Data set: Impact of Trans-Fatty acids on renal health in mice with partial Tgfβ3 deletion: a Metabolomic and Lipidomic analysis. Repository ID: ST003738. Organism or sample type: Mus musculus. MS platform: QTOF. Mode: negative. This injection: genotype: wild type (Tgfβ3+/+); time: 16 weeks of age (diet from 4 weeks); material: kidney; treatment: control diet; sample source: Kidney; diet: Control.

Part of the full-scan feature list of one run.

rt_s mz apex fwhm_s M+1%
756 383.983 4.1e4 361 -
756 780.518 5.0e3 17 52
757 883.538 4.1e3 32 -
762 309.964 1.2e4 1315 -
762 881.518 8.3e3 15 49
762 736.492 5.9e3 21 46
764 833.518 5.9e3 18 55
772 857.518 1.5e4 17 50
773 339.988 3.4e3 360 -
780 385.982 6.3e3 358 -
781 374.955 3.5e3 244 -
784 750.530 5.0e3 35 40
785 384.984 1.1e4 360 -
788 294.994 6.5e3 361 -
793 786.508 5.6e3 17 52
798 738.508 4.1e3 19 47
799 809.521 8.4e3 18 47
801 800.544 4.0e3 49 53
802 745.502 6.3e3 24 45
806 750.582 4.2e3 24 -
806 671.398 3.3e3 13 -
807 582.511 4.7e4 12 37
807 681.427 9.0e3 12 47
808 874.559 4.3e3 27 -
808 859.534 3.5e3 20 57
810 808.548 4.2e3 32 -
821 776.545 1.6e4 24 44
823 99.926 7.6e3 1433 -
824 762.509 1.1e5 12 44
824 830.494 7.3e3 13 55
827 264.966 6.2e3 1301 -
829 782.497 1.5e4 29 44
830 714.508 3.3e4 15 43
830 918.547 1.2e4 26 55
832 850.563 2.2e5 23 48
832 807.498 7.4e3 19 -
832 884.435 5.9e3 17 -
833 118.993 6.3e3 943 -
834 738.510 2.4e5 14 41
834 883.429 4.5e3 17 -
